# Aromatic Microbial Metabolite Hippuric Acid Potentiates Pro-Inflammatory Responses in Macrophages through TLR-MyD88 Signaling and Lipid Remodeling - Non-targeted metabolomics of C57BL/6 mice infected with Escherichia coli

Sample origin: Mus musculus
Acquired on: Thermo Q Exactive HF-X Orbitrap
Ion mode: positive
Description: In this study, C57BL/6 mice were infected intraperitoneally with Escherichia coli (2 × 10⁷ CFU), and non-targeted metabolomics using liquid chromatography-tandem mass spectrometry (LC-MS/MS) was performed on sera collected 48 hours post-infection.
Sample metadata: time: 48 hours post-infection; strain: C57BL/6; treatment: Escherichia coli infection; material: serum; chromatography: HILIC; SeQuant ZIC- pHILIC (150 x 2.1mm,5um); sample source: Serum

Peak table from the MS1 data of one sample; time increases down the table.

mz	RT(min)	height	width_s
393.078	8.65	8.1e5	12
256.909	8.65	7.2e5	9
64.778	8.65	5.4e5	9
233.114	8.67	1.3e6	10
181.090	8.67	7.3e5	26
259.320	8.67	6.9e5	9
292.157	8.67	2.6e5	7
97.029	8.69	1.8e6	25
174.088	8.69	1.7e6	11
247.140	8.69	1.4e6	9
258.075	8.69	1.0e6	8
634.594	8.69	6.4e5	10
116.071	8.71	5.7e6	4
127.039	8.71	2.0e6	28
166.087	8.71	1.2e6	3
202.181	8.71	9.1e5	8
86.097	8.71	8.9e5	12
387.150	8.71	8.3e5	16
336.088	8.71	8.2e5	12
387.037	8.71	8.0e5	4
99.044	8.71	6.0e5	9
86.060	8.73	3.1e6	10
219.134	8.73	1.1e6	9
131.637	8.75	1.5e6	4
57.523	8.75	8.2e5	10
114.055	8.75	7.2e5	12
494.135	8.75	4.6e5	7
144.066	8.77	1.9e6	13
127.033	8.77	1.7e6	10
231.093	8.77	9.2e5	6
57.524	8.77	6.4e5	10
234.098	8.77	5.3e5	6
204.087	8.78	1.4e6	13
361.166	8.78	8.0e5	12
215.070	8.80	3.1e6	10
458.168	8.82	2.9e6	12
87.079	8.82	1.8e6	12
90.062	8.82	6.2e5	10
219.027	8.84	1.0e6	15
131.635	8.84	7.9e5	9
72.055	8.84	5.3e5	15
307.027	8.86	2.8e6	7
115.051	8.86	1.8e6	6
72.056	8.86	1.8e6	12
132.521	8.86	1.0e6	10
390.106	8.86	9.2e5	10
92.060	8.86	5.9e5	13
345.078	8.86	5.7e5	10
129.066	8.88	5.8e6	4
132.069	8.88	5.5e6	13
391.102	8.88	4.6e6	7
132.519	8.88	3.7e6	10
131.637	8.88	3.5e6	8
311.124	8.88	3.2e6	8
343.165	8.88	2.2e6	16
244.080	8.88	1.2e6	8
204.056	8.88	1.2e6	9
281.030	8.88	1.1e6	7
57.045	8.88	1.1e6	4
457.172	8.88	1.0e6	9
306.031	8.88	7.7e5	8
301.075	8.88	4.2e5	8
130.050	8.90	5.8e6	6
132.083	8.90	4.1e6	4
383.117	8.90	2.4e6	16
374.093	8.90	1.2e6	12
110.027	8.92	5.2e6	9
234.078	8.92	1.7e6	11
261.145	8.93	1.1e6	7
385.004	8.93	8.3e5	7
172.117	8.93	6.0e5	9
288.075	8.95	2.4e6	10
217.130	8.95	1.3e6	9
189.124	8.95	1.1e6	8
174.088	8.95	6.5e5	9
124.097	8.95	5.0e5	12
338.342	8.95	3.4e5	8
219.098	8.97	2.5e6	9
202.181	8.97	7.3e5	7
213.095	8.97	5.6e5	6
712.832	8.99	6.0e6	10
88.076	8.99	3.6e6	18
326.109	8.99	9.4e5	10
156.991	8.99	5.5e5	4
391.285	8.99	5.0e5	8
256.176	8.99	3.1e5	4
241.155	9.01	8.1e5	10
127.039	9.01	7.9e5	6
191.041	9.01	6.8e5	16
56.050	9.01	6.7e5	8
158.118	9.01	5.1e5	7
141.114	9.03	3.5e6	144
146.559	9.03	6.9e5	4
147.072	9.05	5.6e6	12
147.071	9.05	3.3e6	10
147.083	9.05	3.0e6	16
147.069	9.05	2.7e6	12
130.039	9.05	2.1e6	13
130.061	9.05	1.9e6	11
84.039	9.05	5.5e5	10
358.165	9.06	2.4e6	15
269.115	9.06	1.6e6	10
107.061	9.06	4.4e5	11
300.202	9.06	4.1e5	8
147.597	9.08	2.3e6	7
146.560	9.08	2.3e6	6
315.128	9.08	1.5e6	12
112.040	9.08	9.9e5	11
130.483	9.08	8.6e5	8
129.620	9.08	8.2e5	9
84.051	9.08	6.2e5	13
59.037	9.08	5.3e5	11
244.023	9.08	5.1e5	12
340.154	9.08	4.7e5	10
290.088	9.08	4.5e5	12
80.050	9.10	2.0e6	13
349.066	9.10	1.6e6	8
56.050	9.10	1.3e6	11
82.065	9.10	9.7e5	10
213.095	9.10	5.3e5	15
75.031	9.10	4.7e5	9
74.060	9.10	4.1e5	26
147.062	9.12	6.3e6	4
147.066	9.12	3.8e6	12
147.086	9.12	3.6e6	8
151.048	9.12	8.2e5	13
351.061	9.12	5.3e5	9
146.093	9.14	4.0e6	9
131.047	9.14	3.7e6	13
148.083	9.14	3.1e6	9
173.081	9.14	9.9e5	415
662.809	9.14	8.8e5	12
85.052	9.14	6.0e5	12
180.102	9.14	4.9e5	12
95.013	9.14	4.7e5	12
117.091	9.14	4.0e5	21
130.053	9.16	5.4e6	9
190.072	9.16	2.6e6	10
130.040	9.16	1.5e6	7
84.046	9.16	9.8e5	8
173.093	9.16	6.7e5	10
58.065	9.16	2.8e5	9
185.033	9.18	8.4e5	15
170.062	9.18	5.8e5	4
662.308	9.20	1.5e6	9
136.064	9.20	1.0e6	11
85.042	9.20	1.0e6	12
225.054	9.20	6.7e5	17
153.078	9.21	2.8e6	9
190.119	9.21	2.2e6	10
89.055	9.21	8.5e5	10
314.147	9.21	7.0e5	148
153.071	9.21	4.8e5	6
149.058	9.23	6.0e6	9
88.076	9.23	3.8e6	5
600.953	9.23	7.7e5	10
177.124	9.23	7.4e5	11
162.113	9.23	6.9e5	5
174.088	9.23	3.8e5	8
131.163	9.23	3.3e5	15
175.072	9.25	5.6e6	9
59.061	9.25	4.2e6	27
114.092	9.25	3.9e6	49
155.043	9.25	2.1e6	7
185.185	9.25	1.8e6	16
87.056	9.25	1.4e6	8
249.109	9.25	1.0e6	8
176.129	9.25	7.3e5	16
87.044	9.25	4.1e5	7
122.082	9.27	4.9e6	8
116.035	9.27	8.9e5	8
143.082	9.27	3.0e5	11
90.055	9.29	5.6e6	8
205.054	9.29	6.9e5	7
606.943	9.29	4.2e5	6
449.963	9.29	3.9e5	11
460.195	9.29	3.7e5	7
222.080	9.31	6.5e6	9
133.080	9.31	6.1e6	5
126.022	9.31	2.5e6	5
204.124	9.31	1.1e6	5
230.096	9.31	1.1e6	6
245.114	9.31	5.5e5	8
198.098	9.31	5.4e5	15
100.076	9.31	4.7e5	116
128.071	9.31	4.3e5	55
146.082	9.31	3.5e5	38
127.039	9.31	3.1e5	8
160.967	9.31	2.7e5	9
123.117	9.31	2.7e5	23
191.111	9.31	2.7e5	10
88.076	9.33	4.3e6	18
126.055	9.33	9.7e5	83
101.060	9.33	3.3e5	24
122.082	9.35	6.2e6	7
59.061	9.35	4.9e6	7
308.092	9.35	3.5e5	23
330.171	9.35	3.3e5	28
114.092	9.36	4.2e6	9
373.165	9.36	5.1e5	7
238.046	9.36	3.9e5	8
171.113	9.38	6.4e6	6
116.071	9.38	5.6e6	8
98.060	9.38	5.6e6	9
110.057	9.38	4.6e6	4
216.064	9.38	2.8e6	10
91.055	9.38	1.4e6	31
163.074	9.38	5.1e5	7
185.093	9.38	3.1e5	19
160.061	9.38	2.7e5	11
262.051	9.40	1.6e6	14
298.053	9.40	6.3e5	10
304.249	9.40	4.7e5	210
163.076	9.40	3.4e5	7
212.070	9.40	2.9e5	15
565.933	9.40	2.7e5	4
118.061	9.42	2.5e6	3
217.108	9.42	2.4e6	93
285.120	9.42	2.2e6	8
204.135	9.42	8.9e5	11
115.039	9.42	3.8e5	10
184.069	9.42	3.4e5	11
171.150	9.42	2.8e5	17
60.045	9.44	2.2e6	9
79.043	9.44	1.8e6	9
168.044	9.44	9.3e5	10
204.087	9.44	3.9e5	10
184.069	9.44	3.7e5	9
239.107	9.44	3.0e5	30
58.065	9.44	2.6e5	12
227.114	9.46	6.5e6	8
88.040	9.46	2.2e6	10
83.061	9.46	1.5e6	18
156.077	9.46	9.7e5	10
457.170	9.46	4.1e5	9
117.066	9.46	3.8e5	11
159.077	9.48	3.3e6	3
272.172	9.48	1.2e6	10
202.072	9.48	3.9e5	8
63.048	9.48	2.8e5	9
276.120	9.50	2.7e6	3
384.116	9.50	2.1e6	10
554.910	9.50	4.2e5	8
541.578	9.50	2.7e5	10
229.089	9.50	2.7e5	12
138.059	9.51	2.0e6	10
180.087	9.51	1.4e6	28
135.042	9.51	1.3e6	11
248.161	9.51	5.6e5	7
208.028	9.51	4.7e5	9
92.047	9.51	3.9e5	11
164.092	9.51	3.4e5	11
135.102	9.53	5.2e6	19
176.056	9.53	4.3e6	8
139.056	9.53	3.3e6	11
226.039	9.53	1.5e6	9
185.043	9.53	1.1e6	10
198.038	9.53	3.9e5	7
70.065	9.53	3.5e5	4
278.064	9.53	3.0e5	6
205.083	9.55	3.8e6	4
158.045	9.55	1.2e6	9
163.061	9.55	1.1e6	9
231.098	9.55	8.9e5	10
106.087	9.55	5.0e5	18
119.059	9.55	3.7e5	9
248.054	9.55	3.2e5	7
85.029	9.57	2.3e6	11
190.048	9.57	6.8e5	8
149.060	9.57	2.7e5	19
173.022	9.59	6.5e6	9
98.985	9.59	3.7e6	13
176.099	9.59	1.3e6	6
642.326	9.59	9.6e5	10
195.003	9.59	8.7e5	8
176.098	9.59	7.9e5	10
176.122	9.59	7.4e5	9
102.128	9.59	4.7e5	95
481.996	9.59	4.4e5	10
114.092	9.61	4.2e6	7
70.065	9.61	1.1e6	9
351.199	9.61	8.8e5	8
419.316	9.61	5.1e5	136
250.999	9.61	4.6e5	10
69.029	9.61	4.3e5	11
277.117	9.61	3.9e5	10
142.050	9.61	3.6e5	15
69.029	9.61	2.8e5	11
160.080	9.63	6.0e6	8
177.101	9.63	2.5e6	10
114.055	9.63	1.9e6	10
86.060	9.63	1.3e6	109
298.102	9.63	1.2e6	9
140.011	9.63	5.3e5	15
200.104	9.63	3.5e5	11
332.193	9.63	2.9e5	10
116.071	9.65	5.8e6	11
59.061	9.65	4.8e6	9
88.076	9.65	4.8e6	9
198.085	9.65	2.1e6	10
131.054	9.65	1.4e6	8
115.087	9.65	1.4e6	11
212.091	9.65	1.2e6	9
309.130	9.65	1.2e6	6
212.102	9.65	1.2e6	33
133.098	9.65	9.5e5	11
215.095	9.65	6.4e5	27
246.157	9.65	6.2e5	9
104.107	9.65	6.0e5	8
193.134	9.65	5.6e5	91
141.066	9.65	5.2e5	10
212.120	9.65	4.9e5	9
119.090	9.65	4.8e5	13
256.176	9.65	4.7e5	24
256.166	9.65	4.6e5	119
259.093	9.65	3.9e5	10
482.247	9.65	3.8e5	11
387.192	9.65	3.0e5	11
159.093	9.65	2.8e5	8
158.093	9.65	2.8e5	12
135.102	9.66	4.8e6	11
253.009	9.66	5.4e5	8
198.077	9.66	4.1e5	9
176.085	9.66	3.8e5	7
176.109	9.68	1.3e6	9
305.146	9.68	8.7e5	9
204.124	9.70	6.8e6	4
234.078	9.70	5.5e6	14
158.155	9.70	4.4e6	8
190.108	9.70	3.8e6	37
195.123	9.70	3.5e6	121
133.081	9.70	3.4e6	3
126.022	9.70	2.9e6	7
156.991	9.70	2.5e6	7
144.983	9.70	2.1e6	58
114.067	9.70	2.0e6	4
53.023	9.70	2.0e6	32
90.092	9.70	1.8e6	8
160.134	9.70	1.7e6	9
202.181	9.70	1.3e6	8
168.069	9.70	1.2e6	7
166.087	9.70	1.2e6	4
198.098	9.70	8.7e5	8
146.981	9.70	8.3e5	89
241.155	9.70	8.2e5	139
172.117	9.70	8.0e5	80
101.024	9.70	8.0e5	10
148.061	9.70	7.7e5	15
158.987	9.70	7.6e5	8
157.989	9.70	6.9e5	4
115.965	9.70	6.4e5	4
132.102	9.70	6.2e5	8
176.110	9.70	5.2e5	11
182.082	9.70	4.6e5	7
210.080	9.70	4.1e5	17
313.176	9.70	3.7e5	118
97.029	9.70	3.1e5	9
257.007	9.70	3.1e5	10
300.202	9.70	2.9e5	50
176.962	9.72	3.8e5	11
136.061	9.72	3.7e5	9
255.065	9.74	1.2e6	9
162.998	9.74	3.9e5	9
241.130	9.74	3.2e5	9
284.054	9.74	3.0e5	9
188.033	9.74	2.9e5	8
260.054	9.74	2.8e5	8
176.067	9.76	1.6e6	7
171.006	9.76	4.4e5	8
191.067	9.78	1.2e6	7
171.027	9.78	5.5e5	9
134.082	9.78	3.7e5	12
166.072	9.78	3.1e5	9
212.044	9.80	2.9e6	8
277.140	9.80	3.4e5	8
692.448	9.80	3.4e5	8
692.330	9.80	2.7e5	16
171.113	9.81	6.4e6	10
88.076	9.81	4.2e6	8
190.108	9.81	2.4e6	27
235.093	9.83	6.6e6	8
59.061	9.83	4.4e6	9
217.108	9.83	2.3e6	25
735.789	9.83	3.0e5	7
135.102	9.85	4.7e6	10
114.092	9.85	4.2e6	21
263.014	9.85	1.1e6	10
238.075	9.85	2.8e5	12
61.040	9.87	1.7e6	55
251.042	9.87	9.3e5	9
271.028	9.87	9.3e5	10
245.039	9.87	8.4e5	10
248.043	9.87	5.6e5	10
175.083	9.89	2.2e6	10
735.664	9.89	3.2e5	6
161.129	9.91	2.7e6	14
391.961	9.91	3.0e5	29
190.993	9.93	4.1e5	9
231.027	9.93	3.8e5	10
59.061	9.95	4.6e6	9
